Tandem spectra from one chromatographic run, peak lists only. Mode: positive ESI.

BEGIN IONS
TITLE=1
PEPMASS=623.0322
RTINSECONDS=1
269.9385 52
289.9389 70
290.9257 52
291.9336 52
331.9505 121
351.9586 114
393.9699 230
411.9803 50
413.9755 177
415.9733 144
455.9872 200
457.9821 78
475.9933 264
477.9882 416
540.0052 999
541.0089 119
558.0188 322
623.0313 972
END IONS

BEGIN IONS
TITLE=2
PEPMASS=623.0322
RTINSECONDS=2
269.9361 60
287.9470 51
289.9427 76
291.9408 57
331.9528 163
351.9571 89
353.9560 54
393.9709 257
413.9758 151
415.9703 153
455.9861 215
457.9857 81
475.9916 272
477.9903 406
540.0059 999
541.0120 126
558.0182 338
623.0323 980
END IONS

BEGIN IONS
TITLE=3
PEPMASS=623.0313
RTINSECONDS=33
269.9397 72
289.9431 76
311.9450 56
331.9531 134
351.9613 110
353.9602 57
393.9687 245
395.9636 55
413.9790 154
415.9738 142
455.9861 211
457.9754 61
475.9911 267
477.9891 337
540.0074 999
541.0098 121
558.0152 350
623.0308 888
END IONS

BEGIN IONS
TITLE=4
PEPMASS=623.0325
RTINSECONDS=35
287.9473 48
289.9443 77
291.9407 57
331.9536 138
351.9611 76
352.9401 46
393.9683 199
413.9771 116
415.9757 141
455.9855 190
457.9827 83
475.9917 251
477.9874 398
478.9826 62
540.0063 999
541.0067 107
558.0156 326
623.0305 827
END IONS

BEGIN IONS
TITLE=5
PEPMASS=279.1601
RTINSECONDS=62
97.0974 49
107.0907 57
112.0505 52
113.1063 43
120.0805 230
136.0733 79
149.0234 999
150.0259 147
160.1254 52
167.0340 67
172.0802 86
190.0556 64
200.0684 129
202.0714 48
203.0746 44
204.0707 51
213.0827 50
250.1187 72
END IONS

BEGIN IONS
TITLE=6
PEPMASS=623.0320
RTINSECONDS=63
287.9477 49
289.9447 86
291.9377 46
331.9506 127
333.9496 54
351.9598 97
353.9516 48
393.9691 247
413.9775 128
415.9736 171
455.9858 240
457.9848 55
475.9944 227
477.9886 358
540.0071 999
541.0034 98
558.0151 320
623.0315 867
END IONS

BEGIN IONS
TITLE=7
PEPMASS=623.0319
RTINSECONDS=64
287.9472 57
289.9428 76
291.9399 50
329.9581 56
331.9519 128
351.9592 111
393.9675 279
413.9750 167
415.9702 168
455.9854 210
457.9820 67
475.9922 258
477.9890 398
478.9885 49
540.0053 999
541.0095 132
558.0144 339
623.0309 906
END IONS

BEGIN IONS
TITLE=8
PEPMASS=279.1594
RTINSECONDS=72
107.0843 59
120.0797 118
121.0207 76
123.1131 70
133.1004 69
149.0223 999
149.0511 57
150.0089 115
159.0914 55
165.0775 57
167.0351 60
175.0671 116
188.9651 55
200.0729 155
246.0853 60
262.1328 55
END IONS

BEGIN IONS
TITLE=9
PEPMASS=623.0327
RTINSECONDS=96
287.9467 52
289.9424 89
290.9289 53
331.9537 113
351.9599 99
393.9704 210
395.9685 48
413.9749 136
415.9734 143
455.9867 201
457.9874 73
475.9938 251
477.9883 456
540.0060 999
541.0109 117
558.0186 321
559.0211 49
623.0327 952
END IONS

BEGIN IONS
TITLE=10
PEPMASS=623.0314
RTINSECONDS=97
289.9418 74
331.9528 127
351.9585 94
352.9413 49
353.9530 48
393.9664 216
395.9641 58
413.9754 142
415.9716 162
455.9879 223
457.9784 69
475.9930 230
477.9904 414
478.9851 47
540.0064 999
541.0095 137
558.0154 342
623.0313 878
END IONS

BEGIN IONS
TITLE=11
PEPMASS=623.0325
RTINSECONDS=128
125.9912 49
287.9491 46
289.9410 75
291.9382 59
331.9518 133
351.9584 81
353.9608 47
393.9697 185
413.9725 140
415.9715 171
455.9879 213
457.9782 58
475.9963 247
477.9897 390
540.0057 999
541.0054 128
558.0146 319
623.0320 931
END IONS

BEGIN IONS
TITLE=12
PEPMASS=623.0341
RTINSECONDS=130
125.9913 51
287.9498 57
289.9445 95
290.9273 50
331.9534 152
351.9582 122
353.9575 55
393.9709 233
413.9756 167
415.9730 174
455.9867 211
457.9838 79
475.9949 249
477.9881 412
540.0056 999
541.0095 132
558.0168 328
623.0323 944
END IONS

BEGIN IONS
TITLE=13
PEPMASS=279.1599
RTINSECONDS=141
119.0465 57
120.0612 45
120.0804 132
121.0302 104
122.0404 42
122.0724 42
133.0998 43
136.0634 68
148.0776 44
149.0240 999
150.0286 63
167.0286 65
183.9858 44
190.0402 47
191.9906 43
219.1211 45
231.1463 49
234.0657 74
END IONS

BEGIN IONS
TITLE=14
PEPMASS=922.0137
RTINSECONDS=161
138.0557 11
279.0798 17
300.9889 14
301.0747 269
301.1205 16
301.1484 23
302.0469 15
302.0758 41
303.0224 11
303.0686 16
425.1349 10
488.2352 12
622.0383 12
644.0073 12
677.9808 24
733.6632 11
789.9941 25
922.0145 999
END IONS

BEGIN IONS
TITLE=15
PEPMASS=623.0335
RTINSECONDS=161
125.9920 47
289.9432 69
290.9285 48
331.9504 132
351.9587 95
353.9576 49
393.9687 242
395.9643 56
413.9751 121
415.9688 114
455.9865 182
457.9812 76
475.9936 242
477.9890 338
540.0065 999
541.0107 116
558.0169 338
623.0316 917
END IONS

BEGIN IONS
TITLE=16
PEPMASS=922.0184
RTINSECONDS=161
157.1338 10
203.0342 11
217.1155 11
300.9744 11
301.0104 23
301.0710 151
302.0793 14
303.0510 21
310.1904 10
357.1517 12
360.6987 13
373.1272 12
445.2120 10
677.8538 15
677.9820 29
702.1122 10
789.9984 30
922.0167 999
END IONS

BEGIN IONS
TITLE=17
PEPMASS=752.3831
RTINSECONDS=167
157.1314 47
185.1210 45
195.1094 84
199.1070 38
227.1027 54
245.1107 396
246.1193 59
296.1571 49
324.1502 470
325.1611 83
395.1960 65
471.2155 104
508.2772 82
568.2598 999
569.1923 64
569.2690 377
570.2640 57
752.3724 46
END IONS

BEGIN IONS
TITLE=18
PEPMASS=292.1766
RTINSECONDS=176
116.0760 134
120.0809 266
129.1029 490
130.0869 381
147.1099 484
169.1299 115
199.1070 723
200.1105 174
209.0938 130
215.1093 130
215.1391 354
226.1447 198
227.1020 599
229.1084 121
244.1658 999
256.1711 149
272.1429 127
292.1748 161
END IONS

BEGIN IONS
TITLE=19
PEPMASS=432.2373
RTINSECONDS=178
129.1017 168
132.1003 147
136.0740 104
173.0763 98
173.0947 186
186.0866 118
195.1121 94
197.1285 110
199.1012 89
232.1306 95
244.1658 101
255.0650 107
284.1276 91
321.1858 106
354.2132 167
414.2217 237
430.2134 478
432.2408 999
END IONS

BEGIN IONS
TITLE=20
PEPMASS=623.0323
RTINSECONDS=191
226.1531 60
287.9488 47
289.9413 65
331.9505 112
351.9614 87
353.9507 48
393.9690 246
413.9773 148
415.9726 143
455.9867 194
457.9848 69
475.9917 234
477.9912 379
478.9896 61
540.0050 999
541.0106 104
558.0160 343
623.0323 857
END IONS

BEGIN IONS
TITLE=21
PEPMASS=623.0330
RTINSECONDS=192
287.9488 53
289.9432 81
291.9362 52
331.9521 125
333.9529 52
351.9601 108
393.9678 261
413.9759 167
415.9733 142
455.9875 210
457.9816 64
475.9926 235
477.9885 380
478.9924 53
540.0067 999
541.0103 114
558.0168 316
623.0312 850
END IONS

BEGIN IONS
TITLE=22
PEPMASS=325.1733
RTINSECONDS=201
126.0944 41
136.0755 504
152.0629 174
153.0665 73
164.0370 49
164.0699 999
165.0704 102
171.1195 46
182.0798 55
185.1089 35
195.1194 35
199.9886 126
215.0263 80
217.9986 49
228.0916 40
229.1017 89
233.0335 181
251.0430 122
END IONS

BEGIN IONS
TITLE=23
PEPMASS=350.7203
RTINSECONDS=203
120.0804 851
121.0829 61
129.1006 243
130.1017 20
183.1485 26
191.1213 26
219.1493 240
220.1522 71
226.1561 198
227.1577 32
229.1541 999
230.1588 114
231.1577 24
254.1478 28
END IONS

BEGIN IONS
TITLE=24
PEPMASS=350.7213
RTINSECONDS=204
103.0539 27
120.0807 999
121.0844 145
129.1012 200
183.1485 39
191.1199 51
209.1313 34
219.1496 284
220.1492 57
225.1618 20
226.1539 196
227.1484 25
229.0919 28
229.1546 984
230.1559 111
231.1538 21
254.1517 20
END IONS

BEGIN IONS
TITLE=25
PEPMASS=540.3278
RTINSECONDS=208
126.0218 259
136.0790 129
215.1352 137
223.1072 113
229.1259 136
229.1560 651
239.1113 149
244.1312 127
255.1439 161
319.2047 329
323.2060 106
337.2101 324
347.2025 192
365.2142 136
378.1389 100
472.2088 236
490.2154 252
540.3318 999
END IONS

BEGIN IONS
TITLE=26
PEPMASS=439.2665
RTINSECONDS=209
119.0860 126
149.0963 138
171.1126 120
183.1171 151
209.1335 131
213.1316 239
215.1387 541
223.1551 122
229.1532 999
241.0831 120
241.1168 125
285.1408 127
319.2105 263
337.2124 356
339.2278 159
349.2124 183
355.2184 160
367.2154 155
END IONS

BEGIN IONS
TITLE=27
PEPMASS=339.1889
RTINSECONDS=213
107.0894 34
116.0588 53
136.0748 560
159.1190 40
164.0708 999
165.0728 125
179.1245 35
182.0808 91
185.1313 34
187.1261 37
211.1010 54
221.9667 44
229.0153 52
238.1181 48
249.0877 36
257.1302 30
275.0829 39
320.0093 36
END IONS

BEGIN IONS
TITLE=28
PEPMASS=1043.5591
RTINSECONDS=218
288.1222 298
335.2309 267
351.2224 175
460.2506 312
476.2305 214
478.2593 345
494.2563 791
495.2536 220
496.2725 588
497.2719 282
512.2687 999
513.2729 365
514.2791 918
515.2744 191
530.2761 696
531.2748 168
532.2835 160
552.2543 186
END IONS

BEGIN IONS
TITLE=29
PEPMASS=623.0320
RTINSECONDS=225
289.9392 65
331.9519 119
351.9576 83
353.9543 49
373.9660 47
393.9691 215
413.9760 158
415.9714 133
455.9832 181
457.9806 70
475.9932 215
477.9894 400
478.9886 46
540.0056 999
541.0063 149
558.0151 349
559.0186 49
623.0317 987
END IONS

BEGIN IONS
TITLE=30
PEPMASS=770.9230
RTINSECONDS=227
335.2349 178
336.2384 48
353.2455 62
371.2566 25
378.1732 21
460.2497 271
461.2536 80
462.2551 35
478.2605 528
479.2639 156
480.2646 46
496.2708 999
497.2744 296
498.2718 88
514.2816 507
515.2849 152
516.2839 49
END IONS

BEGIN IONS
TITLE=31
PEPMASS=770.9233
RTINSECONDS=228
317.2237 24
335.2346 187
336.2385 51
353.2454 67
371.2577 27
378.1713 22
460.2502 273
461.2536 83
462.2595 37
478.2603 531
479.2645 162
480.2636 51
496.2707 999
497.2747 294
498.2739 94
514.2812 489
515.2844 148
516.2842 49
END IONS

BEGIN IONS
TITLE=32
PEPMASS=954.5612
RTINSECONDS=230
317.2237 32
335.2356 282
336.2372 66
353.2461 102
354.2518 31
371.2586 34
460.2498 358
461.2541 105
462.2545 41
478.2602 671
479.2642 185
480.2673 59
496.2711 999
497.2744 309
498.2728 95
514.2822 356
515.2848 93
516.2815 38
END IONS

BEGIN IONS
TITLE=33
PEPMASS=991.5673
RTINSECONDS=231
335.2353 26
405.2578 36
460.2490 75
461.2567 23
478.2619 217
479.2650 59
480.2643 27
496.2716 765
497.2739 236
498.2706 73
514.2812 999
515.2859 312
516.2851 91
517.2826 24
954.5598 22
END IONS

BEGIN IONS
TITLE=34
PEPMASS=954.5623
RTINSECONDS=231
317.2244 33
335.2350 327
336.2379 74
353.2457 116
371.2576 43
387.2517 43
405.2611 55
460.2499 402
461.2534 119
462.2573 47
478.2602 709
479.2635 209
480.2613 56
496.2702 999
497.2750 297
498.2724 83
514.2801 324
515.2845 107
END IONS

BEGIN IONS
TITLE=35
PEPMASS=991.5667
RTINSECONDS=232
335.2367 28
405.2574 40
460.2493 115
461.2503 27
478.2602 235
479.2642 82
480.2706 33
496.2718 880
497.2747 257
498.2766 77
514.2814 999
515.2849 313
516.2858 106
517.2883 25
536.2656 31
END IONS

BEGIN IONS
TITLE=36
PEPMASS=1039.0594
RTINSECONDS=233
460.2501 135
478.2630 260
479.2686 75
496.2736 782
497.2747 221
498.2691 84
514.2819 999
515.2850 358
516.2867 111
532.2907 156
533.3006 54
536.2651 635
537.2668 223
538.2670 59
1027.5630 369
1028.5730 251
1029.5680 113
1030.5619 47
END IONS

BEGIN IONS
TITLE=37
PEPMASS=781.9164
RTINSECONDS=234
335.2332 229
336.2406 84
353.2456 76
411.2513 106
460.2500 424
461.2527 122
478.2617 554
479.2641 166
496.2716 999
497.2765 303
498.2707 99
514.2810 681
515.2853 154
516.2808 73
532.2914 67
536.2641 864
537.2695 248
538.2655 91
END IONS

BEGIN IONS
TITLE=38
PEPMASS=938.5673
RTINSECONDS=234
335.2361 314
336.2380 90
353.2457 126
354.2499 34
371.2565 56
378.1725 32
389.2672 38
460.2505 383
461.2544 112
462.2530 47
478.2601 660
479.2638 193
480.2648 63
496.2712 999
497.2744 286
498.2712 78
514.2816 317
515.2839 96
END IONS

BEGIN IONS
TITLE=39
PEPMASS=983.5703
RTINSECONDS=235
335.2363 28
460.2497 106
461.2527 33
478.2588 223
479.2651 63
480.2606 24
496.2717 775
497.2728 205
498.2707 71
514.2821 999
515.2847 278
516.2842 85
517.2842 23
532.2922 38
END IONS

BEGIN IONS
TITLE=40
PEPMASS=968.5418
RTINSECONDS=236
335.2349 262
336.2396 65
353.2452 108
371.2582 33
378.1740 34
419.2431 32
460.2497 400
461.2554 106
462.2517 45
478.2603 685
479.2642 190
480.2624 69
496.2708 999
497.2741 322
498.2719 89
514.2818 370
515.2855 116
516.2811 32
END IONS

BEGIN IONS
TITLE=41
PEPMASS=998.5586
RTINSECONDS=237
335.2364 58
419.2313 36
460.2530 134
461.2580 27
478.2609 271
479.2609 100
480.2617 22
496.2726 869
497.2769 220
498.2765 95
499.2809 28
514.2815 999
515.2863 297
516.2794 110
532.2976 38
536.2623 90
537.2616 23
END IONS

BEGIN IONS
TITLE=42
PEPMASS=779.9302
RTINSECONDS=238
335.2328 276
336.2410 87
353.2452 81
411.2447 67
460.2509 504
461.2535 121
462.2586 54
478.2628 649
479.2615 170
480.2667 62
496.2708 999
497.2749 296
498.2792 97
514.2814 611
515.2865 158
532.2918 154
536.2655 678
537.2673 168
END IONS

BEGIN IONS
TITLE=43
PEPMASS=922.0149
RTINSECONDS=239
335.2354 77
336.2342 18
353.2380 49
371.2563 18
385.2401 27
460.1628 18
460.2479 67
461.2548 35
462.2663 20
478.2627 111
479.2577 59
480.2595 20
496.2736 190
497.2703 37
498.2768 25
514.2836 51
789.9991 32
922.0132 999
END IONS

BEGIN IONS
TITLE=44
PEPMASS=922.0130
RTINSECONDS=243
335.2358 117
337.2511 39
353.2478 89
369.2361 40
371.2567 42
405.2542 47
460.2487 208
461.2491 74
462.2595 138
464.2839 52
478.2595 234
479.2581 71
480.2622 71
496.2719 229
497.2625 45
498.2690 35
514.2844 45
922.0148 999
END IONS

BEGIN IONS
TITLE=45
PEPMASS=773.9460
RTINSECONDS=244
319.2402 25
337.2503 155
338.2530 38
462.2650 999
463.2684 298
464.2665 91
465.2651 20
480.2754 444
481.2793 133
482.2770 38
498.2858 290
499.2887 86
500.2873 27
516.2975 121
517.3004 36
END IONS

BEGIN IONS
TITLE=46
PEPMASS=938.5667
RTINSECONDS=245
319.2393 36
337.2515 175
338.2524 40
371.2582 23
462.2655 999
463.2691 257
464.2681 72
480.2762 341
481.2791 78
482.2768 25
496.2717 23
498.2852 166
499.2916 42
516.2982 58
END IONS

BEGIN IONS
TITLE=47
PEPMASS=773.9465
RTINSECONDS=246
319.2408 26
337.2507 152
338.2545 34
462.2651 999
463.2694 286
464.2673 89
480.2758 423
481.2791 130
482.2794 38
498.2867 275
499.2901 86
500.2866 27
516.2979 103
517.3002 32
END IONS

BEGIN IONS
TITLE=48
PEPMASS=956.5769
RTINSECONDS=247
319.2399 35
337.2515 188
338.2539 45
462.2648 999
463.2692 284
464.2652 83
480.2760 316
481.2784 92
482.2779 33
498.2860 156
499.2902 44
516.2991 50
END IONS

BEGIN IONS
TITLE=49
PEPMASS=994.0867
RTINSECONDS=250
337.2503 77
355.2581 35
373.2706 76
389.2619 31
462.2669 999
463.2681 237
464.2686 62
480.2756 755
481.2813 210
482.2754 80
498.2870 914
499.2894 246
500.2880 76
516.3002 575
517.3052 182
518.2993 76
538.2828 212
539.2788 56
END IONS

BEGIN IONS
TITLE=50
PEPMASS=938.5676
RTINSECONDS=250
319.2399 27
337.2514 162
338.2528 34
462.2656 999
463.2691 280
464.2674 78
480.2762 363
481.2790 101
482.2772 28
498.2872 195
499.2912 60
516.2977 65
END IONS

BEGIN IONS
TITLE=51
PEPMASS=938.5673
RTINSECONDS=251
319.2419 30
337.2509 173
338.2548 45
462.2656 999
463.2696 289
464.2679 75
480.2752 339
481.2790 97
482.2772 27
498.2870 164
499.2907 43
516.2973 64
END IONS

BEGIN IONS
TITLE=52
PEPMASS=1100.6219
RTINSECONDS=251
337.2513 170
338.2504 41
462.2654 999
463.2706 264
464.2662 102
480.2752 438
481.2770 112
482.2788 40
498.2874 281
499.2938 77
516.3015 114
517.3072 35
END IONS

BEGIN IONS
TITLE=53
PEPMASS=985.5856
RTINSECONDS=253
337.2483 57
462.2665 999
463.1808 21
463.2652 245
464.2678 100
480.2767 784
481.2808 225
482.2809 52
483.2833 22
498.2873 887
499.2889 217
500.2877 82
516.2992 606
517.3035 186
518.3013 74
533.3138 24
538.2782 282
539.2783 60
END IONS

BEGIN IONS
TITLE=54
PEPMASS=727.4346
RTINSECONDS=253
208.0616 22
319.2469 29
337.2518 268
338.2539 56
387.2515 24
462.1396 29
462.2651 999
463.2681 332
464.2677 100
480.2750 366
481.2800 120
482.2764 39
498.2888 142
499.2920 61
516.2915 69
517.2921 30
520.2700 42
538.2799 113
END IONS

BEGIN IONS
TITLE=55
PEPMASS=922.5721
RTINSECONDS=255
319.2420 36
337.2507 202
338.2545 60
462.2654 999
463.2698 276
464.2656 81
480.2766 299
481.2804 90
482.2787 26
498.2858 132
499.2890 35
516.2967 41
END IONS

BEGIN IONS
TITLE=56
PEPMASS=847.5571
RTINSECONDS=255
245.1450 109
333.2196 148
337.2500 200
351.2285 229
353.2477 368
369.2368 459
370.2460 166
371.2545 266
375.2519 123
387.2529 999
388.2581 350
389.2682 410
390.2622 110
405.2547 248
462.2697 834
463.2600 193
480.2701 162
807.9915 141
END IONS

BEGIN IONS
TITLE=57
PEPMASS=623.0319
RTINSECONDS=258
289.9433 66
291.9379 44
331.9524 92
351.9596 85
353.9525 47
393.9678 192
413.9773 127
415.9715 138
455.9869 183
457.9838 65
475.9940 208
477.9884 381
478.9841 53
540.0061 954
541.0089 111
558.0172 328
559.0161 41
623.0323 999
END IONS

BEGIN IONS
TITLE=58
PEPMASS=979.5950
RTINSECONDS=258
337.2509 191
410.2681 54
419.2413 76
428.2794 82
446.2925 170
462.2658 999
463.2703 348
464.2779 138
480.2775 701
481.2780 201
482.2773 74
498.2878 282
499.2822 74
516.2938 100
520.2715 67
538.2766 236
539.2786 68
554.2494 91
END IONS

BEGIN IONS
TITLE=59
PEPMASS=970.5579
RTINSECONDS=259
126.0207 34
337.2519 175
338.2538 45
383.2202 31
411.2873 84
412.2949 40
419.2410 51
462.2651 999
463.2654 322
464.2624 76
480.2764 341
481.2820 113
482.2747 57
498.2869 186
499.2913 53
516.2933 76
520.2624 32
538.2740 36
END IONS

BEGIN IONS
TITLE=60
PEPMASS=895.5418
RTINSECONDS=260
339.2238 353
351.2285 302
355.2265 295
365.2119 316
369.2404 503
371.2574 376
383.2199 999
387.2512 829
388.2463 240
401.2313 734
403.2487 279
405.2600 826
406.2681 235
411.2870 277
419.2397 973
420.2444 351
462.2695 240
480.2769 362
END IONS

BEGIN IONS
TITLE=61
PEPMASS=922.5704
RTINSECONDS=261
126.0213 24
208.0643 24
319.2417 32
337.2516 170
338.2540 35
460.2517 24
462.2660 999
463.2684 225
464.2659 50
478.2629 41
480.2753 402
481.2781 99
482.2718 24
496.2758 41
498.2872 179
499.2924 34
516.2936 63
END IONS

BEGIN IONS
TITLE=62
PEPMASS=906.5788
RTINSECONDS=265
126.0217 160
337.2490 164
355.2593 202
356.2650 53
373.2675 60
442.2957 214
443.2998 92
460.3033 148
461.3039 73
462.2678 172
463.2725 57
478.3158 63
480.2759 999
481.2814 334
482.2793 64
498.2867 246
499.2894 85
500.2963 90
END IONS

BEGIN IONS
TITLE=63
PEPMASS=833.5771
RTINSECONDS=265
335.2325 137
351.2320 268
353.2459 668
354.2518 175
355.2624 894
356.2687 252
369.2387 453
370.2456 105
371.2552 999
372.2576 307
373.2692 412
374.2791 90
387.2510 346
388.2538 92
389.2664 944
390.2695 217
405.2611 260
407.2793 105
END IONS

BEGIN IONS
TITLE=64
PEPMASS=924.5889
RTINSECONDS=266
335.2366 57
337.2527 214
338.2571 56
355.2620 166
460.2447 52
462.2664 999
463.2706 330
464.2686 98
478.2585 83
480.2737 444
481.2804 145
496.2732 80
498.2891 208
499.2928 73
516.2961 57
520.2731 84
922.0179 321
923.0228 69
END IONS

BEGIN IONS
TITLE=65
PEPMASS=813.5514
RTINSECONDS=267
305.2247 95
323.2364 232
324.2390 57
337.2531 65
351.2300 638
352.2339 168
353.2411 65
355.2614 976
356.2655 136
369.2408 718
370.2438 211
371.2511 71
373.2722 389
387.2507 999
388.2552 283
389.2584 74
405.2613 323
406.2666 84
END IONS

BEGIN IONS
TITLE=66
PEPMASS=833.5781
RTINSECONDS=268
211.1478 45
253.1935 44
271.1691 89
335.2361 129
336.2398 33
353.2454 999
354.2494 263
355.2593 160
356.2643 31
369.2426 37
371.2563 690
372.2599 174
373.2694 102
387.2492 57
389.2663 232
390.2706 58
405.2629 33
427.2437 89
END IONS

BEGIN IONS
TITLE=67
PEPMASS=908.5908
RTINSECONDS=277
201.1642 28
339.2651 47
353.2467 21
371.2246 22
371.2554 24
464.2806 999
465.2853 338
466.2824 110
467.2845 21
482.2925 110
483.2967 37
500.3018 27
END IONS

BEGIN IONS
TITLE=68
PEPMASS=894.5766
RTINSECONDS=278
341.2418 30
353.2448 31
355.2624 448
356.2650 134
371.2546 34
373.2732 164
374.2724 52
419.2457 32
429.2966 177
430.3005 68
447.3085 146
448.3134 52
459.2336 94
464.2813 999
465.2833 288
466.2909 81
482.2901 73
500.3584 31
END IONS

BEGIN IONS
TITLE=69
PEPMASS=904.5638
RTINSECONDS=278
339.2675 31
464.2810 999
465.2847 225
466.2829 50
482.2909 116
483.2948 26
500.3029 23
END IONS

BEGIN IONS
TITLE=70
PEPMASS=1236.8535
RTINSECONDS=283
353.2444 216
354.2472 50
371.2566 340
372.2600 74
373.2702 37
389.2658 999
390.2704 216
391.2616 48
407.2774 770
408.2812 157
409.2632 50
424.3035 73
425.2879 665
426.2912 164
427.2977 26
813.5529 35
814.5513 24
831.5613 28
END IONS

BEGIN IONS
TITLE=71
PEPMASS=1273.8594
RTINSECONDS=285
353.2457 113
354.2515 31
371.2558 293
372.2591 78
389.2663 999
390.2703 273
391.2721 44
407.2765 737
408.2814 214
409.2792 31
425.2877 945
426.2921 248
427.2944 42
447.2703 204
448.2769 35
END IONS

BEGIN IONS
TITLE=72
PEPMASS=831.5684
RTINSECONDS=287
271.1686 85
335.2347 193
336.2397 47
353.2455 999
354.2484 265
355.2570 51
371.2564 844
372.2601 211
373.2631 51
387.2553 48
389.2658 936
390.2705 253
391.2740 51
407.2779 133
424.3040 149
425.3023 50
429.2603 224
447.2720 69
END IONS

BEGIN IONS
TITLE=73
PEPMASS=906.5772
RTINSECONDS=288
271.1683 49
335.2367 89
353.2461 291
354.2487 58
371.2533 156
389.2654 162
429.2964 137
430.3021 51
443.3121 62
447.3098 200
448.3031 48
464.2801 999
465.2822 274
466.2794 84
482.2902 95
500.3098 67
500.3551 110
501.3105 50
END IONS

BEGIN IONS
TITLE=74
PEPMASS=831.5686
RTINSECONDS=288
271.1697 62
335.2358 188
336.2382 57
353.2453 896
354.2500 242
355.2578 75
369.2435 44
371.2561 825
372.2601 237
389.2674 999
390.2707 260
391.2750 47
407.2780 149
424.3060 142
425.2938 62
427.2436 42
429.2595 197
447.2681 44
END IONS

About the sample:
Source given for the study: animalia
MS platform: maXis
Preparation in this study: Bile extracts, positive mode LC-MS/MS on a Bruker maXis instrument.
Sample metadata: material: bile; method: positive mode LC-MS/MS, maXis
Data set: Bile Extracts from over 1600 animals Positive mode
